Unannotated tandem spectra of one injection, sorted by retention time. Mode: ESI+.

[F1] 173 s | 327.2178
67.055 550
69.070 480
70.066 457
71.050 312
72.081 397
79.055 422
81.070 999
84.081 667
85.065 298
86.097 925
91.055 380
93.070 699
95.049 364
95.086 824
97.065 501
99.081 500
105.070 585
107.086 788
109.065 479
109.102 466
110.072 711
119.086 483
121.102 546
123.081 450
125.097 426
131.086 507
133.102 468
135.118 333
145.102 387
147.118 523
149.097 383
207.139 301
273.186 497
291.196 846
311.103 394
327.215 505

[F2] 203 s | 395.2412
60.081 95
67.055 68
69.070 73
70.066 75
72.081 115
79.055 59
81.070 111
84.081 59
86.097 71
88.076 54
91.054 79
93.070 106
95.049 54
95.086 113
99.081 40
105.070 78
107.086 73
109.102 79
119.086 61
120.081 56
121.065 45
121.102 45
131.086 52
133.102 81
135.081 52
145.102 68
147.117 51
149.097 42
151.112 41
190.087 90
267.117 77
267.175 42
335.255 51
377.231 115
379.246 126
395.241 999

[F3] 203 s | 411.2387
67.055 174
69.070 149
70.066 154
72.081 149
79.055 148
81.070 256
83.049 95
84.081 113
86.097 272
91.054 133
93.070 197
95.049 123
95.086 232
105.070 190
107.050 101
107.086 224
109.065 103
109.102 150
117.070 127
119.086 175
121.102 178
125.096 98
131.086 167
133.102 160
135.081 98
135.117 107
143.086 112
145.102 150
147.118 107
159.117 140
277.217 127
288.124 227
353.173 262
371.184 277
393.225 188
411.236 999

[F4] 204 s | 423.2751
67.055 412
69.070 335
70.066 391
72.081 705
74.072 997
81.070 850
84.081 693
86.097 798
93.070 715
95.086 852
105.070 497
107.086 589
109.065 335
109.102 522
110.072 338
114.067 999
119.086 385
120.081 494
121.102 644
133.102 516
135.117 355
145.102 525
147.118 402
149.096 364
157.102 366
159.117 392
171.117 329
202.085 552
211.149 397
263.081 404
301.156 507
351.233 736
369.243 811
387.254 747
405.264 716
423.272 652

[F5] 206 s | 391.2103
67.055 69
69.070 77
70.066 102
79.055 96
81.070 183
84.081 72
86.097 130
91.054 76
93.070 153
95.049 83
95.086 191
97.065 75
104.071 70
105.070 94
107.086 165
109.065 76
109.102 172
119.086 93
120.081 102
121.065 66
121.102 145
123.117 82
131.086 75
133.102 108
135.081 71
135.117 101
137.097 76
145.102 92
147.118 99
149.024 169
157.102 69
159.117 108
163.112 70
355.265 129
373.200 71
391.210 999

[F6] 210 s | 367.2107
67.055 62
69.070 57
81.070 101
84.081 42
85.065 55
86.097 43
91.054 42
93.070 82
95.086 83
105.070 66
107.086 72
109.102 79
119.086 60
121.102 73
131.086 51
133.102 76
135.118 41
145.102 59
147.117 56
151.112 45
157.102 51
159.117 65
173.133 43
267.175 67
269.190 74
285.186 67
287.201 61
297.222 59
315.196 48
315.232 54
331.192 66
332.223 72
333.208 45
349.201 90
350.233 74
367.210 999

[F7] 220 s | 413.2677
67.055 72
69.070 92
70.066 81
71.050 62
79.055 92
81.070 174
84.081 61
86.097 118
91.054 105
93.070 172
95.086 162
97.065 60
105.070 110
107.086 145
109.065 91
109.102 96
114.067 99
117.070 70
119.086 95
121.065 78
121.102 100
125.097 59
131.086 119
133.102 103
135.081 83
135.118 70
137.061 71
143.086 75
145.102 95
147.118 87
157.102 85
159.117 93
161.133 59
171.117 70
173.133 61
413.267 999

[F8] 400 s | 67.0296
53.003 16
53.264 17
57.323 14
67.030 999

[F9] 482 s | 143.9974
56.965 127
62.930 46
70.013 172
70.066 10
71.050 12
72.081 11
79.018 999
80.016 11
81.015 44
84.045 12
84.081 12
84.960 411
86.026 19
88.023 473
90.020 24
91.028 17
97.008 13
97.029 24
98.060 32
98.097 47
99.044 34
100.076 13
100.112 13
102.034 19
102.971 81
103.956 30
120.024 30
120.981 28
121.967 302
122.020 87

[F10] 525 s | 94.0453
62.024 46
67.055 75
68.050 32
71.030 999
72.028 165
77.009 13
78.037 13
80.035 215
81.034 36

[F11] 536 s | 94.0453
53.039 25
55.055 11
62.024 39
67.055 48
68.050 36
71.030 999
72.028 146
78.037 12
80.035 198
81.034 32

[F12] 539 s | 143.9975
56.965 134
62.930 17
70.013 155
79.018 999
80.016 12
81.015 42
84.960 584
86.026 18
88.023 443
90.020 23
91.028 18
97.008 16
97.029 19
98.060 24
98.097 15
99.044 23
102.034 15
102.971 118
103.956 11
120.024 43
120.981 43
121.967 107
122.020 104
125.987 13
143.998 19

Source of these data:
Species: Mus musculus
MS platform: Q-Exactive
Study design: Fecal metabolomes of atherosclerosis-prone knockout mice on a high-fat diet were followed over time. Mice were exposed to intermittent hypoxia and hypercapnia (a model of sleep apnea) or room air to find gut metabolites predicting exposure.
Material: feces
Project: assorted dataset
